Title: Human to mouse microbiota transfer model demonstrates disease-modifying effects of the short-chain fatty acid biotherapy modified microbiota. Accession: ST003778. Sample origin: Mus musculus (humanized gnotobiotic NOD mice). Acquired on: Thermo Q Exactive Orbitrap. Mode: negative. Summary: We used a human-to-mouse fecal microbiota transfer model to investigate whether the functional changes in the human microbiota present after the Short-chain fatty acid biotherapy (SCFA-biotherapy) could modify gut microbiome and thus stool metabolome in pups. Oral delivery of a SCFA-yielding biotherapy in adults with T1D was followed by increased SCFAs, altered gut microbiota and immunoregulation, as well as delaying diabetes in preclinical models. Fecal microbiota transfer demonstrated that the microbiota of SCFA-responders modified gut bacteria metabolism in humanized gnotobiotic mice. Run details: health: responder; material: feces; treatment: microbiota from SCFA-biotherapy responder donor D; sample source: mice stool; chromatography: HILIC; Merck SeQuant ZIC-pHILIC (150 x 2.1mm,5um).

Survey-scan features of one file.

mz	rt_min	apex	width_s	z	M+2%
289.0693	13.00	5.0e5	24	-	-
206.1032	13.00	4.0e5	15	-	-
239.0769	13.02	5.0e5	61	-	-
123.0563	13.02	4.8e5	18	-	-
144.1029	13.02	4.3e5	13	-	-
328.1338	13.02	3.7e5	18	-	-
197.0454	13.03	1.3e6	35	-	-
232.0935	13.03	4.1e5	28	-	-
429.1501	13.03	3.6e5	32	-	-
304.1231	13.03	3.5e5	30	-	-
258.0730	13.05	2.0e6	17	-	-
343.0312	13.05	1.8e6	15	1	-
362.1833	13.05	1.6e6	19	1	-
282.1093	13.05	1.4e6	24	1	-
145.0618	13.05	5.7e5	22	-	-
365.0129	13.05	5.0e5	14	-	-
202.0721	13.06	1.7e6	51	-	-
237.0405	13.06	7.4e5	15	-	-
296.0868	13.06	6.9e5	23	-	-
204.0513	13.06	5.4e5	25	-	-
492.1831	13.06	4.6e5	15	-	-
384.1646	13.06	3.7e5	16	-	-
740.4934	13.06	2.5e5	107	-	-
242.0411	13.08	1.4e6	18	-	-
190.0937	13.08	9.2e5	18	-	-
213.0074	13.08	3.5e5	21	-	-
161.0566	13.08	3.0e5	40	-	-
211.0013	13.08	2.7e5	13	-	-
258.1085	13.11	7.3e5	15	-	-
386.1313	13.11	3.1e5	34	-	-
405.0708	13.12	1.5e6	122	-	-
230.1144	13.12	2.5e5	22	-	-
201.0402	13.14	1.2e6	23	-	-
245.1142	13.14	9.1e5	72	-	-
159.0662	13.14	4.0e5	46	-	-
229.1303	13.14	3.6e5	14	-	-
242.0668	13.15	9.1e5	54	-	-
229.0828	13.15	5.0e5	78	-	-
182.9967	13.17	2.1e6	20	-	-
411.0579	13.17	9.9e5	18	-	-
334.0773	13.17	9.3e5	42	-	-
164.0389	13.17	8.9e5	18	-	-
403.1032	13.17	7.1e5	18	1	-
433.0393	13.17	2.7e5	18	-	-
343.1027	13.17	2.7e5	40	-	-
427.1468	13.17	2.6e5	21	-	-
202.0829	13.18	3.4e5	26	-	-
314.0711	13.18	3.1e5	23	-	-
140.9656	13.18	2.6e5	74	-	-
677.2131	13.20	6.6e5	20	-	-
428.1425	13.20	3.1e5	29	-	-
283.0792	13.20	2.5e5	25	-	-
244.0461	13.23	1.1e6	15	-	-
234.0615	13.23	3.5e5	32	-	-
209.0455	13.24	9.1e5	23	-	-
256.0595	13.24	6.1e5	19	-	-
222.9149	13.24	4.7e5	107	-	-
377.1078	13.24	4.6e5	21	-	-
391.0745	13.24	4.5e5	25	-	-
386.0947	13.24	3.7e5	19	-	-
315.0940	13.24	3.3e5	22	-	-
87.0086	13.24	3.1e5	8	-	-
397.1609	13.24	2.8e5	26	-	-
383.5709	13.26	2.5e5	18	-	-
232.0825	13.28	8.0e5	85	-	-
256.0939	13.29	6.6e5	26	-	-
335.1229	13.29	5.0e5	16	-	-
359.0745	13.29	3.7e5	13	-	-
289.0918	13.29	2.6e5	69	-	-
174.0771	13.31	1.4e6	21	1	-
385.0928	13.31	9.8e5	17	-	-
593.1501	13.31	8.0e5	22	1	22
173.0930	13.31	7.0e5	24	-	-
314.1445	13.31	5.6e5	17	-	-
196.0601	13.31	5.0e5	28	-	-
383.0697	13.31	4.8e5	23	-	-
221.0125	13.31	4.3e5	17	-	-
318.1307	13.32	1.2e6	41	-	-
304.1037	13.32	9.5e5	70	-	-
244.1666	13.32	4.6e5	15	-	-
203.0672	13.34	1.3e6	19	-	-
330.0807	13.34	1.1e6	22	1	-
113.0356	13.34	6.6e5	20	-	-
189.0768	13.34	5.4e5	65	-	-
307.0662	13.34	3.2e5	37	-	-
87.0087	13.34	3.2e5	9	-	-
201.1243	13.35	5.5e5	15	-	-
251.0558	13.35	5.2e5	22	-	-
279.0963	13.35	3.4e5	51	-	-
426.1266	13.37	7.6e5	26	-	-
809.2560	13.37	5.5e5	18	1	-
115.0037	13.37	4.8e5	21	-	-
137.9866	13.37	2.8e5	8	-	-
285.0845	13.38	1.1e6	23	-	-
327.1167	13.38	4.7e5	30	-	-
257.1142	13.40	2.0e6	46	-	-
247.0823	13.40	2.0e6	24	1	-
309.1019	13.40	8.4e5	24	-	-
194.0326	13.40	3.7e5	13	-	-
207.0298	13.41	3.3e5	17	-	-
295.1036	13.43	1.4e6	46	-	-
294.0843	13.43	7.1e5	19	-	-
368.0447	13.43	6.3e5	23	-	-
713.4732	13.43	4.6e5	79	-	-
288.0838	13.44	3.4e5	19	-	-
235.0459	13.46	4.2e5	28	-	-
236.0572	13.46	2.9e5	33	-	-
238.0719	13.47	6.6e5	17	-	-
163.0248	13.47	5.4e5	17	-	-
224.0202	13.47	4.2e5	28	-	-
364.0492	13.49	1.6e6	25	1	58
563.1400	13.49	5.0e5	23	-	-
175.0724	13.49	3.4e5	16	-	-
351.0389	13.49	2.5e5	18	-	-
418.1467	13.50	8.3e5	33	-	-
220.0824	13.50	5.0e5	53	-	-
271.1299	13.53	9.7e5	17	-	-
941.2980	13.53	4.1e5	20	-	-
187.1088	13.53	2.8e5	16	-	-
266.0693	13.53	2.5e5	27	-	-
306.1060	13.55	7.2e5	17	1	-
226.0834	13.55	6.8e5	17	-	-
241.1306	13.55	5.5e5	20	-	-
195.0080	13.55	4.6e5	14	-	-
324.1171	13.55	3.9e5	16	-	-
191.0671	13.55	3.2e5	31	-	-
225.0601	13.55	2.8e5	46	-	-
345.1075	13.55	2.7e5	56	-	-
187.0611	13.57	7.8e5	39	-	-
273.1458	13.57	4.2e5	20	-	-
355.1494	13.57	3.5e5	20	-	-
87.0087	13.57	2.8e5	38	-	-
341.1542	13.58	6.0e5	16	-	-
321.1684	13.58	3.6e5	24	-	-
252.0626	13.60	1.1e6	34	-	-
362.1339	13.60	3.8e5	16	-	-
274.0569	13.60	3.2e5	25	-	-
302.1357	13.61	2.8e6	20	-	-
212.0565	13.61	1.2e6	37	1	-
294.0086	13.61	6.1e5	21	-	-
193.0716	13.61	5.2e5	39	-	-
125.5276	13.61	2.9e5	16	-	-
401.0719	13.61	2.5e5	45	-	-
297.1067	13.63	4.0e5	21	-	-
363.1665	13.64	8.7e5	17	1	-
250.0450	13.64	7.6e5	22	-	-
303.1390	13.66	4.1e5	16	-	-
318.0661	13.66	3.1e5	57	-	-
224.0564	13.67	2.0e6	50	-	-
228.0366	13.67	1.9e6	21	-	-
301.1044	13.67	1.7e6	31	1	-
219.0874	13.67	4.1e5	48	-	-
184.0004	13.67	3.9e5	12	-	-
94.0296	13.67	3.1e5	47	-	-
358.0553	13.69	6.5e5	20	-	-
154.0183	13.69	6.3e5	22	-	-
238.0832	13.69	5.5e5	25	-	-
152.9862	13.69	2.9e5	16	-	-
267.0511	13.69	2.8e5	17	-	-
333.1311	13.70	5.2e5	16	-	-
107.0488	13.70	3.9e5	16	-	-
174.0407	13.72	1.8e6	17	1	-
346.0557	13.72	1.1e6	16	-	-
355.1133	13.72	8.7e5	16	-	-
205.0353	13.72	7.6e5	27	-	-
266.0281	13.72	4.9e5	19	-	-
440.2549	13.72	4.6e5	47	-	-
222.0195	13.72	3.8e5	22	-	-
184.9926	13.72	3.2e5	14	-	-
258.0732	13.73	6.9e5	20	-	-
160.0615	13.73	5.5e5	40	-	-
182.0571	13.73	5.3e5	27	-	-
1073.3385	13.73	3.7e5	17	-	-
197.0124	13.75	6.3e5	19	-	-
123.0693	13.75	3.6e5	18	-	-
456.1736	13.75	3.5e5	30	-	-
725.1920	13.75	3.2e5	30	-	-
218.0781	13.75	2.5e5	28	-	-
272.0891	13.76	1.2e6	29	1	-
296.0767	13.78	8.2e5	25	1	-
286.1051	13.78	7.6e5	26	-	-
327.0876	13.78	3.7e5	19	-	-
211.0012	13.78	3.0e5	18	-	-
258.0615	13.79	1.3e6	31	-	-
374.1569	13.79	4.7e5	29	-	-
285.0602	13.79	3.0e5	28	-	-
409.1350	13.81	3.5e5	24	-	-
186.0519	13.81	2.7e5	24	-	-
203.1036	13.82	7.0e5	18	-	-
152.0353	13.82	3.4e5	20	-	-
277.1050	13.82	2.6e5	25	-	-
335.0926	13.84	4.1e5	31	-	-
343.0610	13.84	3.4e5	26	-	-
225.0403	13.84	3.3e5	17	-	-
310.0931	13.84	3.2e5	23	-	-
359.1453	13.84	2.5e5	19	-	-
192.0231	13.85	3.2e5	19	-	-
126.5299	13.85	2.6e5	26	-	-
239.1148	13.87	1.2e6	16	-	-
275.0889	13.87	7.6e5	57	-	-
415.1800	13.88	4.3e5	25	-	-
176.0443	13.88	4.0e5	15	-	-
516.1008	13.88	3.3e5	17	2	-
312.1209	13.88	2.8e5	24	-	-
274.0815	13.90	4.9e5	15	-	-
270.1095	13.92	2.7e6	17	1	-
280.1046	13.92	7.0e5	38	-	-
292.0905	13.92	4.7e5	15	-	-
350.1580	13.92	3.8e5	15	-	-
385.0445	13.93	2.9e5	25	-	-
210.0773	13.96	2.7e5	35	-	-
224.0677	13.98	1.3e6	18	-	-
292.1047	13.98	2.7e5	26	-	-
284.0388	13.99	4.1e5	21	-	-
371.1578	13.99	3.9e5	30	-	-
373.0930	13.99	2.7e5	27	-	-
181.0717	14.01	1.0e6	22	-	-
222.0984	14.01	4.7e5	28	-	-
341.1346	14.02	3.3e5	26	-	-
176.0564	14.04	9.3e5	32	-	-
414.1987	14.04	3.6e5	16	-	-
285.0285	14.04	3.2e5	21	-	-
333.0282	14.05	5.9e5	20	-	-
202.0356	14.07	4.7e5	32	-	-
306.0918	14.07	4.5e5	37	-	-
385.0928	14.08	1.8e6	21	-	-
181.0288	14.08	7.9e5	30	-	-
190.0510	14.08	4.7e5	22	-	-
318.0965	14.08	3.4e5	14	-	-
161.9992	14.08	3.1e5	19	-	-
467.1399	14.08	2.8e5	47	-	-
247.1300	14.10	3.9e5	15	-	-
209.0665	14.11	4.3e5	39	-	-
203.0673	14.13	2.4e6	18	1	-
800.2497	14.13	3.3e5	16	-	-
403.1032	14.13	2.6e5	25	-	-
472.1587	14.14	7.3e5	16	1	-
203.0562	14.14	5.3e5	37	-	-
267.0986	14.16	1.3e6	15	1	-
96.9697	14.16	9.0e5	39	-	-
217.1192	14.16	7.7e5	16	-	-
335.1461	14.16	6.5e5	20	1	-
386.0953	14.16	4.4e5	20	-	-
146.0609	14.16	4.1e5	14	-	-
158.0456	14.16	2.7e5	46	-	-
223.1089	14.17	8.7e5	14	-	-
261.1092	14.17	5.5e5	36	-	-
185.0567	14.17	3.5e5	26	-	-
288.1209	14.19	8.8e5	17	-	-
251.1400	14.19	2.6e5	12	-	-
231.0984	14.20	8.2e5	47	-	-
295.1296	14.20	4.9e5	14	-	-
313.0562	14.20	2.5e5	27	-	-
248.0774	14.22	1.0e6	57	-	-
311.1226	14.22	5.4e5	16	-	-
492.1823	14.22	2.9e5	17	-	-
262.0409	14.22	2.7e5	51	-	-
207.9920	14.23	1.4e6	17	-	-
329.0304	14.23	1.0e6	14	-	-
281.1256	14.25	7.9e5	16	-	-
164.0116	14.25	5.2e5	16	-	-
245.0430	14.25	3.9e5	16	-	-
314.0863	14.27	9.4e5	23	-	-
164.0479	14.27	5.4e5	30	-	-
488.3081	14.28	4.6e5	23	-	-
157.0141	14.28	4.0e5	20	-	-
146.0364	14.28	3.1e5	4	-	-
320.0443	14.30	9.5e5	28	1	-
269.1143	14.30	7.2e5	20	-	-
509.0933	14.30	6.7e5	24	-	-
489.3026	14.30	5.6e5	26	1	-
377.1685	14.30	4.7e5	14	-	-
424.1833	14.30	2.9e5	18	-	-
98.9668	14.31	6.9e5	22	-	-
344.0053	14.31	4.9e5	16	-	-
392.1937	14.31	4.2e5	17	-	-
866.2713	14.31	3.4e5	22	1	-
284.1050	14.31	3.2e5	24	-	-
490.1694	14.31	2.8e5	18	-	-
401.1198	14.31	2.7e5	18	-	-
96.9697	14.33	1.7e6	19	-	-
487.3053	14.33	1.6e6	134	-	-
274.1284	14.33	5.9e5	16	-	-
415.1715	14.33	4.8e5	35	-	-
250.0389	14.33	3.8e5	25	-	-
85.0292	14.33	3.4e5	28	-	-
800.7507	14.33	2.7e5	24	-	-
237.0073	14.33	2.6e5	19	-	-
253.0933	14.33	2.6e5	20	-	-
218.0669	14.34	1.5e6	57	-	-
293.0996	14.34	8.0e5	21	-	-
428.1671	14.34	3.2e5	20	-	-
289.0518	14.34	2.5e5	41	-	-
237.0616	14.36	7.2e5	59	-	-
866.7719	14.36	3.3e5	19	2	-
196.0284	14.37	2.5e6	25	1	-
250.0934	14.37	7.9e5	60	-	-
167.0349	14.37	2.7e5	41	-	-
144.0666	14.39	9.6e5	34	-	-
328.0895	14.39	9.4e5	22	-	-
89.0242	14.39	9.4e5	6	-	-
170.0457	14.39	5.6e5	15	-	-
194.0323	14.39	3.4e5	13	-	-
932.2924	14.39	3.1e5	22	2	-
285.1121	14.40	6.0e5	23	-	-
306.1386	14.40	5.1e5	21	-	-
138.0673	14.40	3.0e5	16	-	-
171.0297	14.40	2.7e5	39	-	-
230.0668	14.42	2.2e6	49	1	-
182.0570	14.42	4.8e5	17	-	-
464.2149	14.42	3.7e5	14	-	-
390.0762	14.42	3.6e5	21	-	-
237.1244	14.42	3.3e5	23	-	-
131.0461	14.42	3.2e5	20	-	-
289.0696	14.42	3.2e5	17	-	-
485.1505	14.42	3.1e5	63	-	-
201.1244	14.42	2.6e5	22	-	-
130.0509	14.43	2.5e6	22	1	-
206.0570	14.43	1.1e6	40	-	-
998.3108	14.43	3.2e5	18	-	-
371.1205	14.43	3.0e5	23	-	-
382.1976	14.43	2.7e5	19	-	-
239.0773	14.45	5.6e5	40	-	-
174.0770	14.45	4.6e5	46	-	-
187.0247	14.45	4.2e5	19	-	-
254.0784	14.45	2.9e5	17	-	-
414.1610	14.45	2.8e5	40	-	-
233.0778	14.45	2.5e5	30	-	-
256.0939	14.46	8.6e5	17	-	-
430.1570	14.46	3.7e5	17	-	-
389.0729	14.48	2.1e6	19	-	-
225.0614	14.48	4.1e5	47	-	-
267.0292	14.48	3.8e5	14	-	-
145.0505	14.48	3.7e5	68	-	-
405.1505	14.48	3.7e5	16	-	-
156.0665	14.48	3.1e5	28	-	-
381.0825	14.48	2.9e5	23	-	-
288.0717	14.48	2.5e5	19	-	-
444.1370	14.49	1.7e6	20	1	-
255.0510	14.49	1.0e6	37	-	-
173.0454	14.49	6.1e5	17	-	-
249.0973	14.49	5.4e5	36	-	-
123.0613	14.49	5.0e5	17	-	-
285.0849	14.49	3.7e5	19	-	-
360.1416	14.49	3.1e5	51	-	-
470.1459	14.49	2.9e5	28	-	-
217.0288	14.51	2.1e6	19	1	-
311.0557	14.51	7.7e5	44	-	-
121.0294	14.51	7.3e5	22	-	-
176.0441	14.51	5.9e5	18	-	-
215.1147	14.51	4.0e5	13	-	-
215.0671	14.51	2.8e5	37	-	-
90.9713	14.52	1.1e6	112	-	-
331.1632	14.52	4.0e5	16	-	-
316.0678	14.52	3.0e5	29	-	-
998.8111	14.52	2.8e5	22	-	-
243.0620	14.54	6.7e5	30	-	-
1064.3281	14.54	2.6e5	16	1	-
238.0389	14.55	1.0e6	21	-	-
275.0761	14.55	3.5e5	21	-	-
155.0349	14.55	2.7e5	57	-	-
227.0230	14.57	6.9e5	19	-	-
226.0830	14.57	3.6e5	15	-	-
344.1100	14.57	3.2e5	10	-	-
245.0286	14.57	2.8e5	18	-	-
163.0733	14.57	2.7e5	18	-	-
242.0525	14.58	1.0e6	48	-	-
164.0716	14.58	9.9e5	22	-	-
244.0824	14.58	7.1e5	20	-	-
300.1202	14.58	6.3e5	29	-	-
286.1055	14.58	5.0e5	45	-	-
314.1012	14.58	4.6e5	17	-	-
269.0663	14.58	4.5e5	37	-	-
334.1255	14.58	4.2e5	11	-	-
327.1145	14.58	4.1e5	43	-	-
206.0669	14.58	3.6e5	19	-	-
291.1560	14.58	3.2e5	19	-	-
366.1056	14.58	2.9e5	43	-	-
404.1776	14.58	2.8e5	19	-	-
345.0804	14.58	2.6e5	9	-	-
225.0073	14.60	1.2e6	58	-	-
367.1049	14.60	6.1e5	17	-	-
216.0362	14.60	5.3e5	21	-	-
87.0085	14.60	3.8e5	32	-	-
267.1097	14.60	3.2e5	16	-	-
425.1674	14.60	2.8e5	22	-	-
111.0087	14.60	2.5e5	35	-	-
205.0716	14.62	9.6e5	40	-	-
285.0285	14.62	8.5e5	21	-	-
277.0561	14.62	3.7e5	25	-	-
309.1087	14.62	3.0e5	16	-	-
501.0956	14.63	5.1e5	22	-	-
362.1085	14.63	3.1e5	42	-	-
314.1356	14.65	1.7e6	17	-	-
270.0614	14.65	1.0e6	24	-	-
210.0401	14.65	4.6e5	31	-	-
259.0126	14.65	2.5e5	21	-	-
271.1289	14.66	4.4e5	9	-	-
446.1768	14.66	4.3e5	17	-	-
293.0330	14.66	2.7e5	34	-	-
